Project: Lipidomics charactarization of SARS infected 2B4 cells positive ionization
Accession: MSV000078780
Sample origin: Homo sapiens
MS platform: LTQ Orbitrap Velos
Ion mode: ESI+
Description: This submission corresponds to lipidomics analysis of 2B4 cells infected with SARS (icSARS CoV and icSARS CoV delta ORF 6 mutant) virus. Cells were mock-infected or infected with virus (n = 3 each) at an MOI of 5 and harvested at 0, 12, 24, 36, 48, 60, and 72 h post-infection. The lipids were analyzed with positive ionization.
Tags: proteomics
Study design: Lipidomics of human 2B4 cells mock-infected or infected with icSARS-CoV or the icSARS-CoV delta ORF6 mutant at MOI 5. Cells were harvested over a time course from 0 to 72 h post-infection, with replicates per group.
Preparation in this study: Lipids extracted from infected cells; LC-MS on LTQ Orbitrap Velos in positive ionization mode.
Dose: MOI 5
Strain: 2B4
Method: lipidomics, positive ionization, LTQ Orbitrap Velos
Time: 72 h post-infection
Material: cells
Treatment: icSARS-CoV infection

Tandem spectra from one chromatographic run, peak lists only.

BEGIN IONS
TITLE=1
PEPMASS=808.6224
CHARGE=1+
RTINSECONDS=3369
790.5939 14
749.5015 7
667.5793 10
646.6039 3
628.5983 8
420.2999 100
417.3198 4
392.2573 8
389.2788 31
183.9987 8
END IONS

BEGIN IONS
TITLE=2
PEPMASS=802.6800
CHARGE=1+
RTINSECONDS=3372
784.7108 15
661.6174 11
640.6501 7
185.0249 14
184.0219 100
END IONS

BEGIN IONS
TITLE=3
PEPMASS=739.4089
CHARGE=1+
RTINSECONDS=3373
722.3781 43
721.7363 11
603.5117 10
598.5062 4
379.2960 6
378.2460 6
365.3263 100
347.3250 26
339.9429 18
265.1978 7
END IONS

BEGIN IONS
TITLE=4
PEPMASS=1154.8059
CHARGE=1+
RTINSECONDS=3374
1136.8180 4
992.7440 21
830.7689 18
668.6572 100
650.6392 16
END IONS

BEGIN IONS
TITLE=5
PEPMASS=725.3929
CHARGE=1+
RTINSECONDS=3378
708.3568 56
707.6052 35
666.4566 20
365.2465 42
364.2175 57
362.2399 18
361.1939 15
351.2946 100
339.9697 21
333.2956 28
END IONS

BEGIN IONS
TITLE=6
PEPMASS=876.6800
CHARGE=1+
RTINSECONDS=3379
859.7311 4
817.7170 6
735.6551 22
691.6662 7
603.4908 6
577.5389 13
526.3195 7
183.9950 100
END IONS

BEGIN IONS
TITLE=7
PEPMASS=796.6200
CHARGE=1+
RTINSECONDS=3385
778.5512 7
737.5858 63
655.5955 69
634.6598 23
618.6468 6
616.6454 52
405.3203 8
392.2789 17
184.9132 6
184.0351 100
END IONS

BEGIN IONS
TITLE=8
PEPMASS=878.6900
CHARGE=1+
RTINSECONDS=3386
761.6317 5
747.5794 5
737.7079 6
592.5381 3
579.6028 3
184.9695 4
183.9804 100
END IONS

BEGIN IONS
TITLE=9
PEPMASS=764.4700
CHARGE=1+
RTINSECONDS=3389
747.4109 42
640.5746 42
623.4888 35
408.3748 100
407.3632 33
390.3535 40
389.3487 13
321.9629 23
184.9972 22
183.9854 93
END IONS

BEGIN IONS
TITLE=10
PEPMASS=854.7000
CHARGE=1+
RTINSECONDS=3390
836.7030 100
811.5751 24
796.6320 12
795.6138 48
794.5951 28
713.6516 18
674.6716 21
655.5693 14
185.0356 12
184.0173 81
END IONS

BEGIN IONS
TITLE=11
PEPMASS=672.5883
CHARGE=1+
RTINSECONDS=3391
655.5267 29
654.5428 100
642.7079 10
637.4528 4
509.5301 3
341.2959 5
315.2566 4
END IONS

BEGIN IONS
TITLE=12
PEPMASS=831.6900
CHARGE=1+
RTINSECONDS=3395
813.6877 30
669.6657 47
668.7352 8
185.0465 8
184.0013 100
END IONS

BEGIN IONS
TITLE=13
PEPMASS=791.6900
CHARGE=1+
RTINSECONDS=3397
773.6439 9
732.4998 3
667.5439 6
650.5272 17
645.6027 4
606.5512 97
605.5759 9
185.9753 9
184.9771 25
183.9883 100
END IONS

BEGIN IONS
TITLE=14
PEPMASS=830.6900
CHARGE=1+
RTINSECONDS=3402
812.6240 6
787.6793 4
771.5186 5
669.2704 4
668.6596 100
446.3896 4
185.9736 4
185.0053 19
184.0163 97
END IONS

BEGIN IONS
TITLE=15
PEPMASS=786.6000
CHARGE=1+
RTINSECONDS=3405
768.7129 4
645.5996 32
624.6235 26
448.3270 3
447.3170 4
391.2549 5
183.9806 100
END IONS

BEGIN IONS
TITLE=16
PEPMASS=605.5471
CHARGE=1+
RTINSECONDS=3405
531.5898 26
349.3770 18
341.2573 13
321.2475 21
293.2370 61
267.2224 43
266.2164 11
265.1990 100
247.1754 20
239.1967 19
END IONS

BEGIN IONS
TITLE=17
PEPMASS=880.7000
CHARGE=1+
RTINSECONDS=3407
880.7008 6
863.5133 32
862.7407 6
739.7346 6
593.6395 4
506.5304 3
186.0559 8
184.9912 26
183.9970 100
END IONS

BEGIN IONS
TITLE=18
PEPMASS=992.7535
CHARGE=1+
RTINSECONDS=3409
975.7355 3
974.8522 12
830.7357 41
668.6229 100
650.7472 3
END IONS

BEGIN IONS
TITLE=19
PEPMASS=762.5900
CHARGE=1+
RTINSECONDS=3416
621.5955 14
577.5299 13
185.9842 7
184.9982 20
184.0024 100
END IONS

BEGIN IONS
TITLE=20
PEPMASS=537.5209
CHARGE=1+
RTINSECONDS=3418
537.5241 28
520.0245 48
297.2308 29
281.2112 100
263.2372 27
225.2079 37
169.1064 15
155.0994 24
141.0953 18
127.0885 13
END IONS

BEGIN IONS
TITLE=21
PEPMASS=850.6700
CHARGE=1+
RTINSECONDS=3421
792.6451 14
791.6459 100
790.7085 7
709.6379 77
651.5790 6
577.5797 5
551.5209 4
184.0179 40
END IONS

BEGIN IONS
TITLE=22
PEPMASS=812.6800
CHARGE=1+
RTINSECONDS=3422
650.6278 47
649.6654 24
648.6550 6
634.6595 10
633.6390 7
632.6370 100
631.6687 49
630.6597 16
627.5667 14
620.6443 5
END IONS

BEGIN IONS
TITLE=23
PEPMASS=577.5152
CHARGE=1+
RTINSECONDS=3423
577.5121 100
559.5014 3
521.4367 2
503.4941 4
321.2426 6
265.2226 23
247.1696 5
239.1501 10
237.2031 2
149.0756 2
END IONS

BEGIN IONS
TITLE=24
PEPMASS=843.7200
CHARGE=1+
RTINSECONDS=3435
825.7323 27
824.7306 17
185.9986 6
184.9955 21
184.0121 100
END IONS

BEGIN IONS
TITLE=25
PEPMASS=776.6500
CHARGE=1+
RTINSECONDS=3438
758.5198 6
635.6902 5
591.5521 8
392.2830 29
390.2573 7
385.2657 11
186.0232 3
185.0005 11
184.0132 100
END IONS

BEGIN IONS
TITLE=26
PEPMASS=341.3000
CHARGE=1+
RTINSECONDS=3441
285.2277 100
267.2212 61
249.2144 15
137.0654 14
123.0898 19
111.0822 16
109.0524 22
97.0896 26
95.0849 25
81.0611 19
END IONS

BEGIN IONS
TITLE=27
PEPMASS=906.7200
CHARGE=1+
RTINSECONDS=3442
889.9745 4
888.8098 6
824.6378 9
775.7354 4
770.7515 5
723.6567 4
594.4327 6
186.0772 14
185.0246 29
183.9867 100
END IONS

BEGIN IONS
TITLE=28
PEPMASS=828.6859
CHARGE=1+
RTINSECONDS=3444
810.6860 85
687.6498 100
648.6495 10
184.0296 60
END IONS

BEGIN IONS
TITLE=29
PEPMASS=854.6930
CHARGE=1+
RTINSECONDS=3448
713.5995 14
184.9520 7
183.9951 100
END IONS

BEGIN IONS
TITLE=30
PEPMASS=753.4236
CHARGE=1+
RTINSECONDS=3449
736.4133 34
735.7462 17
612.5710 4
393.2643 23
392.2794 29
379.3535 100
364.2365 5
362.2536 8
361.3235 41
339.9892 18
END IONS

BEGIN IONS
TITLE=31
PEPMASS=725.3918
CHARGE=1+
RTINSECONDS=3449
708.3849 45
707.6521 54
666.4927 30
365.2234 74
364.2100 86
362.2347 28
361.2140 22
351.3158 100
339.9580 17
333.2610 24
END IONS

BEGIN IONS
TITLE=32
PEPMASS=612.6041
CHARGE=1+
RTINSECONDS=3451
366.3578 5
283.2349 4
264.2533 100
END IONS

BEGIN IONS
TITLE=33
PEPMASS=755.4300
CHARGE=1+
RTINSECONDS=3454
738.4310 82
737.7773 26
392.2751 19
381.3833 71
380.3698 59
379.3472 100
363.3902 27
362.3436 20
361.4153 33
341.9753 18
END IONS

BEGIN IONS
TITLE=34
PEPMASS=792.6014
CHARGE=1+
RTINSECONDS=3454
774.4558 6
733.4775 8
651.5297 100
630.6198 12
612.5988 17
607.5571 80
606.5797 14
605.5336 9
264.2285 9
183.9966 80
END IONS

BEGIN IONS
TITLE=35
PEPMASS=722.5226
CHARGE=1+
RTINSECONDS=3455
705.5534 39
704.5178 22
663.4758 31
596.3952 12
581.5325 8
364.1991 100
359.2018 36
186.0685 12
184.9986 27
184.0000 82
END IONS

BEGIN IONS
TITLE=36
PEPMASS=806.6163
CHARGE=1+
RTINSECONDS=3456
788.6340 18
763.6506 20
747.5096 16
681.7232 14
665.6179 28
446.3370 24
420.3201 56
387.2513 18
184.9972 17
184.0184 100
END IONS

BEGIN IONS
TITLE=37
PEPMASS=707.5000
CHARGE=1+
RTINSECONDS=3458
707.5004 17
582.0690 4
581.3279 100
580.4019 67
579.4656 11
455.2277 7
454.2097 9
453.2144 3
184.0201 3
END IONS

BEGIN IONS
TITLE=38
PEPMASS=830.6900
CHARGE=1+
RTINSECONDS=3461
689.6387 100
688.6655 10
687.6334 7
668.6803 4
184.9873 7
183.9914 33
END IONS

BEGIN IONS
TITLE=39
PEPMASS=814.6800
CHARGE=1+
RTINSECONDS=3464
796.6967 26
755.5765 9
691.6411 5
673.5901 20
652.6512 5
634.7109 5
633.6234 4
629.5408 53
184.9767 10
183.9932 100
END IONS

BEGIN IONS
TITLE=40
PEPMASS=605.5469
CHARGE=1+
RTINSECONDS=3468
605.5524 100
587.5997 60
586.5957 28
575.5898 10
531.5035 7
321.2473 8
267.2188 15
265.1946 59
264.2179 49
247.1962 9
END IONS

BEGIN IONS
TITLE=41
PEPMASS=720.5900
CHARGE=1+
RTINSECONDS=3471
594.4097 38
593.4075 10
580.3928 18
579.5189 13
185.0190 4
184.0338 100
END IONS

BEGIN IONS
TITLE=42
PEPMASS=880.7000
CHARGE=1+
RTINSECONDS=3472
880.7088 22
863.6432 5
821.6915 8
798.6489 5
749.6260 9
739.6671 33
621.6014 6
185.9887 9
185.0018 23
183.9949 100
END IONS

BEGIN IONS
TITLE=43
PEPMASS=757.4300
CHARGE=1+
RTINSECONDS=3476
740.4234 69
739.6640 28
698.5129 35
697.5167 37
603.5850 18
381.3709 100
380.3777 49
379.3598 23
363.3590 30
183.9882 21
END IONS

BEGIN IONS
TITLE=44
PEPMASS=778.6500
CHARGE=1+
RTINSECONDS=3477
760.5655 7
655.6462 3
654.6307 100
637.5538 8
392.2657 37
387.2722 16
186.0089 6
185.0146 17
184.0202 62
END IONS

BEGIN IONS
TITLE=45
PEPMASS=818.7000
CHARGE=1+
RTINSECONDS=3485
800.7244 29
799.7617 10
759.5904 5
186.0093 19
185.0123 34
184.0175 100
END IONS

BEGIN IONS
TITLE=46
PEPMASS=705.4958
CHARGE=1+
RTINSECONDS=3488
580.0697 5
579.3600 100
453.2285 11
END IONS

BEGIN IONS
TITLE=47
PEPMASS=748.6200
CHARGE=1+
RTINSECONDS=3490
730.4882 6
607.5396 17
385.2260 12
364.1844 35
184.8766 7
183.9757 100
END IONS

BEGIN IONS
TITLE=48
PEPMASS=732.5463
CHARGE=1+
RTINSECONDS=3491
714.5720 11
591.5711 14
420.3199 11
394.2816 3
393.2695 6
392.2940 39
364.2426 8
341.2845 8
184.0262 100
END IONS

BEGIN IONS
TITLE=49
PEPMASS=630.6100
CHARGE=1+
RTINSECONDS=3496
630.6039 10
613.6122 4
612.6045 100
600.6173 15
342.2720 3
341.2812 3
282.2282 4
264.2205 58
262.2097 20
END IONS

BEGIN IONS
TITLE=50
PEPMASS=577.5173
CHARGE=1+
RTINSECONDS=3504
569.0405 14
559.6118 16
503.4759 15
321.2256 36
265.2003 100
247.1900 25
239.1614 55
237.1584 11
149.0878 9
135.0621 10
END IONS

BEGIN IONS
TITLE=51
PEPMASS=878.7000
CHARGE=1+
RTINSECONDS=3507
878.6998 14
819.6109 3
761.4913 5
737.6334 100
183.9963 85
END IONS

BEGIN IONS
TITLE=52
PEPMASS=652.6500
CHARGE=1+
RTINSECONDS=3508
635.4543 5
634.6675 100
633.7361 67
385.3994 5
285.2958 4
284.2787 5
END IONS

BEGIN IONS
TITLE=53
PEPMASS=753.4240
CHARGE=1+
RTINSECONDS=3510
736.2576 46
393.2775 12
392.2683 12
379.3342 100
364.3079 3
362.3160 3
361.3188 32
339.9611 17
END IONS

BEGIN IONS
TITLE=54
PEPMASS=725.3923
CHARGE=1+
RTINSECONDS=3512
708.3705 49
707.7203 47
666.4658 42
365.2193 77
364.2082 93
362.2374 27
361.2761 22
351.2855 100
339.9456 20
333.2928 24
END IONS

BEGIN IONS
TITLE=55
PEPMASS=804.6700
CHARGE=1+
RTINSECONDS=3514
786.6789 4
745.4977 3
663.6458 100
662.6586 11
661.6475 7
605.5623 17
420.2886 6
186.0367 5
185.0265 17
184.0178 82
END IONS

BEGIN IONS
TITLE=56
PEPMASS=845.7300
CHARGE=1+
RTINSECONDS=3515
827.7185 15
826.8309 3
786.6478 5
660.5989 13
186.0045 4
184.9771 20
183.9867 100
END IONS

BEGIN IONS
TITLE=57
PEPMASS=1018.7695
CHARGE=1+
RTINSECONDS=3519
1000.8610 100
938.5307 18
933.6117 32
882.6547 27
869.6266 21
790.5438 28
739.6658 19
676.9366 18
666.6372 21
629.6782 18
END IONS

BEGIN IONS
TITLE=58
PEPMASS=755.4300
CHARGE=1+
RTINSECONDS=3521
738.3831 92
737.5168 63
696.5640 71
614.5564 100
393.2607 64
392.3397 57
381.4128 73
380.3829 46
379.3637 85
363.2904 42
END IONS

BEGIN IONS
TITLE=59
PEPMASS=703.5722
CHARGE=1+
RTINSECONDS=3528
685.5345 21
497.2886 8
365.2183 19
364.2070 21
340.2178 5
339.2398 5
183.9769 100
END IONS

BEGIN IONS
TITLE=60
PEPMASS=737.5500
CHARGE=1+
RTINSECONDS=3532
720.5724 55
719.6604 59
702.6099 77
681.5511 79
663.5339 33
613.6595 86
591.6061 64
263.2146 78
185.0685 35
183.9989 100
END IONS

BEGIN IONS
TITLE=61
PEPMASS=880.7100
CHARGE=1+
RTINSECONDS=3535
863.5678 6
739.6720 19
592.5298 4
184.9705 5
183.9879 100
END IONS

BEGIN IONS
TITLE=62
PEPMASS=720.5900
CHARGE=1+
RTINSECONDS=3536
595.4292 3
594.3738 95
593.3835 22
580.3666 48
579.4280 19
468.2123 4
454.2006 8
453.1789 5
184.0022 100
END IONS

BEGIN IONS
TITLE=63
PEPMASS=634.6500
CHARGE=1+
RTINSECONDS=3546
617.6064 25
616.6835 48
615.6708 16
369.3983 20
368.3840 100
284.2628 30
266.2592 16
END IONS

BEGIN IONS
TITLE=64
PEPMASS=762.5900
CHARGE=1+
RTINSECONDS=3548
577.5104 11
185.9991 8
184.9881 23
183.9885 100
END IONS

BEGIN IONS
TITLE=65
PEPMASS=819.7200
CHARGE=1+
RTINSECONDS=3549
801.7264 11
800.7605 7
186.0131 7
184.9947 24
184.0206 100
END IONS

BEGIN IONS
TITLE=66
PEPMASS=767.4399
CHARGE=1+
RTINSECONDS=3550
750.2661 43
708.4744 10
707.4950 17
626.5228 67
625.5099 8
586.5889 7
393.3685 100
375.3714 35
339.9914 15
184.0001 40
END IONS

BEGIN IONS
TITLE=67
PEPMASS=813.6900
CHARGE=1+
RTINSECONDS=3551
795.6879 46
672.6566 8
628.5511 39
475.3495 100
474.3802 83
391.2473 8
390.2692 10
340.2625 11
339.2668 14
184.0219 68
END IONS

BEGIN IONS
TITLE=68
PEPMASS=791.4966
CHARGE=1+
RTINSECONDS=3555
774.3020 20
731.5401 3
650.5496 10
606.5620 100
605.5743 10
435.4068 84
417.4044 41
321.9227 14
184.9939 6
184.0042 34
END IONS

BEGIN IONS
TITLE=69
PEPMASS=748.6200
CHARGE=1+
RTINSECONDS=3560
730.4907 8
607.5836 19
385.2320 15
364.2310 41
184.9866 6
184.0154 100
END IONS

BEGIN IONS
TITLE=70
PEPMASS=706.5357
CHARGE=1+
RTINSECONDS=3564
688.6399 5
580.3694 39
579.3810 10
565.5497 6
184.9982 5
184.0187 100
END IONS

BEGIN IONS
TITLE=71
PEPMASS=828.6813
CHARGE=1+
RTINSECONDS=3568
810.7072 15
687.6365 100
666.7490 6
629.5398 10
184.0180 85
END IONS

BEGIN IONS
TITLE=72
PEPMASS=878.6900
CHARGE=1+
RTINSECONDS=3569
819.6115 11
761.6710 6
747.6284 5
737.6376 55
605.6296 5
579.5864 3
577.5914 3
183.9979 100
END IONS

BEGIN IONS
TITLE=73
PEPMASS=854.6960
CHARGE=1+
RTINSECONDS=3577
796.6346 10
795.5931 5
794.6190 5
713.6741 100
692.7097 3
655.6047 4
504.3966 3
184.8552 4
184.0259 85
END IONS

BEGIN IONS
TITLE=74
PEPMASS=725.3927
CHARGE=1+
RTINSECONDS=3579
708.3940 34
707.6616 45
666.4998 46
365.2484 79
364.2391 100
362.2684 28
361.2659 21
351.3102 70
339.9901 15
333.3254 18
END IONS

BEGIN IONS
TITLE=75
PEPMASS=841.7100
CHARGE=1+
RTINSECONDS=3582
823.6913 18
783.6534 11
782.6503 81
781.6611 100
780.6627 6
679.6865 10
661.6852 8
660.6714 8
656.5879 27
183.9979 56
END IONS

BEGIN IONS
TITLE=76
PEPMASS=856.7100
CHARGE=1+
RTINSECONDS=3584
838.7318 17
797.5944 15
796.6262 14
715.6754 18
694.7151 5
184.9700 8
184.0046 100
END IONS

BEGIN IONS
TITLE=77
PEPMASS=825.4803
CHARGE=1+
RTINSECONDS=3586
808.3906 100
766.5916 13
765.5700 19
684.6110 8
662.7142 3
645.6475 5
644.6230 7
452.0090 5
451.4045 83
183.9817 12
END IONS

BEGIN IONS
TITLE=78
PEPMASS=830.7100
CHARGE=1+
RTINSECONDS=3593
812.7129 15
771.6097 4
689.6628 10
668.6780 38
184.9552 13
184.0128 100
END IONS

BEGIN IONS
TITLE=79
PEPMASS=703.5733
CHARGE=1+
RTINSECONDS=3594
685.5571 18
365.2436 15
364.2231 18
340.2519 4
339.2679 3
184.0352 100
END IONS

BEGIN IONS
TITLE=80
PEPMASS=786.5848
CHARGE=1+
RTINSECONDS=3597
768.6281 22
474.3602 8
448.3256 54
420.2843 15
395.3326 33
392.2639 100
367.2867 4
364.2239 5
339.2425 9
184.0120 43
END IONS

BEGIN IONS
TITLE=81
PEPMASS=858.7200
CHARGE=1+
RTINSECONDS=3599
840.6310 12
815.5883 15
799.5732 6
717.6560 15
696.6717 12
673.6391 5
474.3425 8
282.9527 8
184.9821 21
183.9890 100
END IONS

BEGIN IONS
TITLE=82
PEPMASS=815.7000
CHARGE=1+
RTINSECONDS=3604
797.7177 24
674.6924 9
653.6799 11
630.5775 5
184.0240 100
END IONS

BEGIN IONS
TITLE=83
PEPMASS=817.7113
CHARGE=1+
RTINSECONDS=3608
800.7208 11
633.5878 4
184.9820 15
184.0182 100
END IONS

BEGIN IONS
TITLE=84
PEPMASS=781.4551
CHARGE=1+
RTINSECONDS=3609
764.4665 25
763.8116 7
721.5048 4
657.6846 7
656.6816 12
407.4272 100
393.2976 4
392.3181 5
389.4054 40
340.0002 13
END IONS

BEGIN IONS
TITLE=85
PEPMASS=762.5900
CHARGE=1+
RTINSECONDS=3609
621.5591 5
577.5190 24
186.0186 9
184.9991 25
184.0128 100
END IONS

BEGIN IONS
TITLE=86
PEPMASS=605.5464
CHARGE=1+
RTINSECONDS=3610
605.5547 100
587.5826 5
531.5360 4
341.2649 2
321.2279 4
267.2140 8
266.1683 2
265.1999 20
264.2309 2
247.1754 4
END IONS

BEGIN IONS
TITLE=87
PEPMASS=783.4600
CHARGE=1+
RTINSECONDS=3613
766.5137 44
724.5197 58
723.5242 43
409.3708 85
408.4235 60
407.3745 100
391.4650 27
390.3738 24
389.4506 38
184.0850 24
END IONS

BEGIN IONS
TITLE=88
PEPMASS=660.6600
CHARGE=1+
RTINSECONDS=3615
660.6622 9
311.3122 13
310.3090 13
294.3049 19
293.3018 100
292.2987 93
280.2988 9
266.2834 28
265.2708 11
264.2674 12
END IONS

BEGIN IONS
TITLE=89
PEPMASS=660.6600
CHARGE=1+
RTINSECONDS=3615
642.6762 100
641.6818 90
630.6957 9
629.7112 13
294.3030 12
293.2995 51
292.3110 48
266.2838 9
265.2651 6
264.2697 6
END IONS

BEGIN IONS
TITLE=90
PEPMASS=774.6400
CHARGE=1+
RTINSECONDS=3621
731.4919 6
633.5931 22
390.2348 12
385.2515 4
184.0091 100
END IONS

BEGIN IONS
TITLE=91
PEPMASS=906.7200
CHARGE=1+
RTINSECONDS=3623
888.8140 4
847.7335 7
765.6116 11
723.7582 4
646.5333 6
620.4445 5
429.1011 6
355.0376 3
184.9061 9
183.9860 100
END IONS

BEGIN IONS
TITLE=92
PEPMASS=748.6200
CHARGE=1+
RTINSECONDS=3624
748.6285 3
730.5493 12
607.5538 26
563.5517 4
390.2365 4
385.2271 25
364.2308 68
184.9514 8
184.0103 100
END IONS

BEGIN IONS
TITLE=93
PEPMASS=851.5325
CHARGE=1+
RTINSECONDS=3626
834.5191 33
833.8309 12
793.6286 35
792.6407 100
791.5931 44
720.6151 7
710.6022 19
652.5482 8
578.5225 8
183.9808 18
END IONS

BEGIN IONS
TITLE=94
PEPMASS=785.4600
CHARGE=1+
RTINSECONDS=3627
768.5266 30
767.7104 17
726.5538 16
725.5403 40
409.4145 64
408.4206 39
407.4272 18
390.3621 20
184.9897 15
184.0392 100
END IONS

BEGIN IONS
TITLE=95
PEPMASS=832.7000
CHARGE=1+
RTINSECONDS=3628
814.6971 3
773.4941 5
691.6598 26
185.9942 5
185.0001 20
184.0112 100
END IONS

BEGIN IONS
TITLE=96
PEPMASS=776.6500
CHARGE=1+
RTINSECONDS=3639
758.5376 8
635.5718 8
591.5446 25
577.5177 5
392.2453 46
390.2130 11
387.2448 4
385.2341 16
185.0029 4
184.0011 100
END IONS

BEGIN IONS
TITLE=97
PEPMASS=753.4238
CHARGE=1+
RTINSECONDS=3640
736.4173 41
735.6517 47
612.5405 25
393.2548 86
392.2461 100
379.3317 100
364.2060 15
362.2224 25
361.2736 61
339.9496 19
END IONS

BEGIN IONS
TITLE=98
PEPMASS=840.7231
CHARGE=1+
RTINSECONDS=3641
781.6271 21
657.6320 64
656.6281 8
655.5574 14
294.3070 10
293.3020 26
292.2982 61
281.3019 8
184.0725 100
146.9814 23
END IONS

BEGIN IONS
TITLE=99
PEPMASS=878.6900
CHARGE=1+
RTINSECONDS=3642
820.6372 3
819.6541 100
737.6730 4
183.9959 15
END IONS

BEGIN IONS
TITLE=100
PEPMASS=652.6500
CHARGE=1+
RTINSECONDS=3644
652.6438 84
635.5264 8
634.6495 100
633.6520 10
385.3478 10
384.3408 6
341.2662 3
285.2214 4
284.2238 4
END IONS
